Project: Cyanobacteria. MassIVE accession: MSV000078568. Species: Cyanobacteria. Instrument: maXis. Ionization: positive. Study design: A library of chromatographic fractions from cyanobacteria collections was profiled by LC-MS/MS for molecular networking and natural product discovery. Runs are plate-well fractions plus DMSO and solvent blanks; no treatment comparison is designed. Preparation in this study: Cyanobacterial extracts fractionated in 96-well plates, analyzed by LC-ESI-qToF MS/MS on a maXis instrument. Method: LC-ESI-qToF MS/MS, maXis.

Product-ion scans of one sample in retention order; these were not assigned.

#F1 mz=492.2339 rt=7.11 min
161.101[6] | 166.049[5] | 186.053[5] | 205.108[5] | 209.026[5]
226.956[5] | 259.759[5] | 278.215[9] | 288.921[17] | 492.229[100]

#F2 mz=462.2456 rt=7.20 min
207.019[22] | 256.976[13] | 278.913[15] | 339.142[34] | 356.117[25]
379.189[19] | 383.164[15] | 398.258[13] | 460.259[100] | 460.307[22]

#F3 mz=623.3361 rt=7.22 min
140.958[8] | 267.163[11] | 336.918[8] | 364.171[8] | 431.174[15]
440.854[11] | 502.223[9] | 533.778[9] | 571.293[9] | 623.327[100]

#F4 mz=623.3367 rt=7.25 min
163.105[9] | 265.160[10] | 282.197[8] | 364.139[11] | 431.183[19]
432.175[14] | 571.660[9] | 572.364[11] | 620.437[15] | 623.329[100]

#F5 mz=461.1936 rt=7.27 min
226.956[12] | 310.082[11] | 338.974[13] | 339.137[19] | 356.114[100]
357.119[34] | 358.106[13] | 376.921[10] | 392.882[11] | 458.308[10]

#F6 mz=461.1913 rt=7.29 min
234.155[6] | 355.049[7] | 356.115[100] | 357.121[42] | 358.114[20]
395.300[6] | 419.273[7] | 428.732[6] | 440.236[8] | 461.192[15]

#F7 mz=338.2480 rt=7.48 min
157.082[7] | 245.042[6] | 263.193[5] | 276.208[7] | 293.134[6]
321.217[7] | 329.102[5] | 336.159[6] | 336.377[7] | 338.246[100]

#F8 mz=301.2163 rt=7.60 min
131.094[85] | 140.007[75] | 147.123[82] | 178.099[77] | 179.147[70]
181.119[66] | 185.137[95] | 233.151[77] | 239.146[100] | 285.231[89]

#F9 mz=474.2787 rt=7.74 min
133.066[2] | 174.087[2] | 305.112[1] | 312.953[2] | 333.962[2]
377.296[2] | 409.158[3] | 431.171[2] | 463.263[1] | 474.273[100]

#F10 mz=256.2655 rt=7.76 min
127.056[4] | 154.981[4] | 157.124[4] | 176.004[5] | 178.995[4]
183.912[4] | 189.160[7] | 198.916[5] | 201.923[4] | 256.262[100]

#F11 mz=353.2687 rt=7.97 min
111.116[7] | 184.931[7] | 216.923[8] | 249.145[11] | 295.281[12]
314.211[8] | 318.182[9] | 331.188[8] | 336.253[7] | 353.265[100]

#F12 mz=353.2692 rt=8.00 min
109.103[9] | 249.147[7] | 259.022[6] | 277.695[5] | 313.153[6]
313.287[6] | 331.214[8] | 332.314[8] | 351.234[12] | 353.266[100]

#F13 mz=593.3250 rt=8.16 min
236.130[4] | 240.137[6] | 247.860[3] | 334.124[5] | 343.198[3]
348.146[5] | 349.160[3] | 427.197[4] | 552.359[4] | 593.318[100]

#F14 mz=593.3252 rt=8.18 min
164.106[3] | 246.193[3] | 265.095[5] | 282.182[4] | 348.136[7]
367.163[4] | 528.870[4] | 579.357[4] | 590.413[3] | 593.319[100]

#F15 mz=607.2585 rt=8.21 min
213.106[9] | 475.210[27] | 476.215[11] | 503.229[13] | 504.232[9]
519.236[9] | 534.230[9] | 547.232[44] | 548.240[18] | 607.253[100]

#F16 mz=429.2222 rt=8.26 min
205.017[6] | 226.953[10] | 351.256[5] | 358.244[6] | 376.303[5]
387.180[7] | 408.740[6] | 412.135[6] | 427.299[13] | 429.219[100]

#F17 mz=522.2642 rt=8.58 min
120.085[8] | 150.091[8] | 184.049[12] | 404.268[9] | 426.262[31]
462.237[72] | 463.239[26] | 464.234[18] | 465.244[9] | 522.256[100]

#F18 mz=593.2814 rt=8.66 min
235.127[8] | 461.225[10] | 462.239[9] | 491.253[8] | 492.250[13]
533.258[9] | 534.258[16] | 564.237[13] | 591.254[16] | 593.274[100]

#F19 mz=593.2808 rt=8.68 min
408.700[8] | 460.224[16] | 461.233[10] | 504.267[7] | 505.238[7]
519.239[10] | 533.256[13] | 535.255[8] | 560.324[9] | 593.275[100]

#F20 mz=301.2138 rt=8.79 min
126.831[7] | 150.136[7] | 233.066[5] | 235.133[7] | 240.236[13]
257.246[10] | 258.251[43] | 279.918[6] | 298.278[6] | 301.213[100]

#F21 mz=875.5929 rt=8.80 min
249.140[5] | 747.512[5] | 805.357[5] | 816.539[5] | 826.579[6]
832.857[6] | 855.577[5] | 871.057[5] | 873.565[11] | 875.587[100]

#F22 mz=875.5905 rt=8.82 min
128.956[9] | 184.070[10] | 242.931[9] | 452.087[9] | 496.370[8]
624.467[8] | 639.628[9] | 743.513[9] | 873.560[11] | 875.585[100]

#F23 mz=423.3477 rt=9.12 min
151.155[12] | 158.961[9] | 160.937[9] | 191.176[8] | 249.105[10]
288.923[9] | 300.909[11] | 313.210[9] | 421.232[9] | 423.344[100]

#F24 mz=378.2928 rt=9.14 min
130.996[69] | 145.944[68] | 201.835[92] | 271.111[85] | 288.717[100]
337.971[68] | 339.187[76] | 341.301[71] | 363.230[88] | 376.284[75]

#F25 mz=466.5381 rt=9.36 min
135.059[4] | 158.976[6] | 159.079[5] | 160.075[4] | 201.988[4]
327.229[5] | 342.310[4] | 356.246[4] | 392.240[5] | 466.533[100]

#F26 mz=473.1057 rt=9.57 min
116.055[15] | 140.911[9] | 172.116[38] | 173.119[11] | 208.075[8]
270.018[8] | 286.038[9] | 471.104[100] | 471.328[12] | 473.104[57]

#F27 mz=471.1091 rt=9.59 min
116.051[12] | 128.143[4] | 172.116[12] | 173.117[3] | 288.037[4]
319.227[3] | 468.539[10] | 469.427[4] | 469.553[5] | 471.105[100]

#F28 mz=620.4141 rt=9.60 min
232.131[8] | 263.119[12] | 356.874[9] | 420.889[11] | 471.102[9]
588.737[9] | 613.870[9] | 617.415[13] | 618.462[11] | 620.410[100]

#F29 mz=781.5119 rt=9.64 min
226.950[14] | 243.950[11] | 315.097[15] | 469.269[15] | 602.535[13]
693.400[14] | 694.416[11] | 707.364[11] | 779.498[26] | 781.508[100]

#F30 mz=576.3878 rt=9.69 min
158.975[11] | 377.215[9] | 439.268[10] | 442.861[11] | 565.888[10]
573.322[10] | 573.910[18] | 574.402[16] | 574.452[12] | 576.381[100]

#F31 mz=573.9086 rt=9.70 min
280.193[77] | 301.179[69] | 315.200[71] | 338.018[67] | 343.323[64]
459.322[74] | 507.805[69] | 565.876[97] | 570.343[100] | 571.395[95]

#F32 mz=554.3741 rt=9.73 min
121.101[6] | 133.084[7] | 208.006[5] | 218.095[5] | 226.949[5]
420.905[5] | 543.386[6] | 543.876[7] | 551.900[7] | 554.370[100]

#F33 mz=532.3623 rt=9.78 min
226.956[13] | 249.184[9] | 265.111[9] | 277.154[9] | 314.242[9]
358.277[10] | 463.340[9] | 529.365[12] | 529.887[10] | 532.358[100]

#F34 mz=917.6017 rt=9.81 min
270.967[45] | 421.259[43] | 465.220[45] | 502.884[56] | 515.910[46]
559.506[50] | 681.539[47] | 747.682[46] | 857.610[54] | 917.595[100]

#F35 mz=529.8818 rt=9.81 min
183.209[66] | 226.952[100] | 380.275[63] | 385.247[59] | 458.312[60]
496.335[56] | 521.854[76] | 526.306[59] | 527.539[71] | 527.818[96]

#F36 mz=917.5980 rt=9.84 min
103.079[92] | 175.960[95] | 242.925[82] | 298.925[79] | 311.062[79]
318.864[87] | 430.911[100] | 527.193[98] | 789.976[84] | 917.611[89]

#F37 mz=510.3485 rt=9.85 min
294.954[5] | 342.185[6] | 358.779[6] | 402.796[5] | 403.847[5]
415.825[5] | 479.755[6] | 499.343[5] | 508.576[13] | 510.345[100]

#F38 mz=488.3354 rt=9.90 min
135.119[9] | 166.086[10] | 226.954[13] | 420.886[9] | 433.257[7]
467.360[7] | 477.842[6] | 486.371[6] | 486.513[6] | 488.331[100]

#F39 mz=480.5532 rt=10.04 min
137.090[6] | 226.175[7] | 256.295[6] | 259.759[8] | 293.942[8]
461.278[7] | 477.316[6] | 480.548[100]

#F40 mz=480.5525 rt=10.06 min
143.085[7] | 226.945[7] | 229.272[7] | 229.947[9] | 256.275[9]
344.937[8] | 381.312[6] | 382.806[7] | 435.364[7] | 480.551[100]

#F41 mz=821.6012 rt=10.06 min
226.948[9] | 313.281[8] | 330.237[7] | 406.274[8] | 411.926[8]
457.027[7] | 469.246[8] | 598.464[7] | 818.577[7] | 821.601[100]

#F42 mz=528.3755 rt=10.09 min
117.072[18] | 184.888[18] | 202.976[27] | 277.209[25] | 283.322[23]
315.171[18] | 331.975[20] | 343.153[23] | 525.297[18] | 528.368[100]

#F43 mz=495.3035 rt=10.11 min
158.967[2] | 195.187[2] | 226.951[8] | 243.117[2] | 284.290[2]
363.795[2] | 367.220[2] | 489.807[2] | 492.553[2] | 495.300[100]

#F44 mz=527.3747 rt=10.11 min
184.893[8] | 226.947[8] | 238.906[9] | 252.121[8] | 308.896[9]
390.858[8] | 395.237[9] | 413.265[9] | 525.367[10] | 527.369[100]

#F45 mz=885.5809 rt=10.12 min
226.953[13] | 410.469[7] | 413.263[35] | 414.268[19] | 494.562[15]
495.298[100] | 496.303[29] | 497.302[11] | 536.321[7] | 885.576[15]

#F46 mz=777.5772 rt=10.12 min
216.016[9] | 226.958[14] | 362.933[14] | 382.276[8] | 413.265[13]
472.900[9] | 567.912[10] | 588.485[8] | 774.735[9] | 777.569[100]

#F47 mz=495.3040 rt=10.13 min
226.950[18] | 270.279[3] | 288.927[3] | 289.912[5] | 294.929[3]
362.924[6] | 381.290[7] | 459.284[4] | 492.549[4] | 495.300[100]

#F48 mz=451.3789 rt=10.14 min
228.232[6] | 301.151[6] | 357.837[6] | 387.144[5] | 413.265[26]
413.398[5] | 414.270[7] | 415.285[5] | 419.111[5] | 451.377[100]

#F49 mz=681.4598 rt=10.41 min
226.950[14] | 252.911[9] | 388.358[8] | 388.853[9] | 405.137[8]
456.847[9] | 503.302[9] | 614.618[11] | 633.661[10] | 681.454[100]

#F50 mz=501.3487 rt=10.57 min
158.963[31] | 184.887[22] | 226.950[100] | 227.952[15] | 294.942[19]
301.169[13] | 320.864[11] | 321.856[12] | 362.926[14] | 501.342[13]

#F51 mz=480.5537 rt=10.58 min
127.083[6] | 342.907[5] | 369.222[6] | 381.301[8] | 382.304[4]
439.139[4] | 441.299[7] | 445.266[6] | 478.797[6] | 480.549[100]

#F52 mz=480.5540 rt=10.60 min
226.948[9] | 228.270[7] | 242.280[6] | 242.931[7] | 270.315[6]
441.303[11] | 442.302[10] | 478.191[6] | 478.404[9] | 480.549[100]

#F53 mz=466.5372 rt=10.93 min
123.941[8] | 158.965[20] | 226.953[11] | 237.147[7] | 242.280[8]
253.875[7] | 334.941[8] | 378.353[8] | 464.525[13] | 466.533[100]

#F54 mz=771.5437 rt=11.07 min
158.964[21] | 226.951[60] | 294.940[7] | 362.922[18] | 430.912[37]
498.900[19] | 566.885[27] | 634.875[9] | 754.656[5] | 771.537[100]

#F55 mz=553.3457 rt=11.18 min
226.953[8] | 298.919[5] | 366.904[6] | 441.218[6] | 497.279[100]
498.281[38] | 499.288[9] | 518.309[6] | 551.627[7] | 553.340[8]

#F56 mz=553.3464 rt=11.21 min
105.071[4] | 226.957[4] | 352.916[4] | 441.216[8] | 497.280[100]
498.282[33] | 499.289[12] | 500.284[4] | 551.636[9] | 553.349[8]

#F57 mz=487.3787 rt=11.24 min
184.890[6] | 216.921[4] | 226.801[6] | 266.276[5] | 277.178[4]
352.799[9] | 480.304[5] | 485.356[5] | 485.425[5] | 487.374[100]

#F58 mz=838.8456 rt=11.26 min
158.963[11] | 226.950[100] | 227.952[12] | 294.939[8] | 362.921[19]
430.914[16] | 566.884[13] | 634.871[14] | 702.861[16] | 771.861[8]

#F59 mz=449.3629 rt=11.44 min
158.961[3] | 162.012[3] | 174.956[4] | 188.987[3] | 190.985[3]
226.955[3] | 242.927[6] | 243.943[5] | 381.293[4] | 449.361[100]

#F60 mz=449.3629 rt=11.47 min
226.947[28] | 242.922[15] | 243.940[18] | 259.021[11] | 311.930[12]
314.198[17] | 352.822[12] | 381.297[33] | 446.793[13] | 449.361[100]
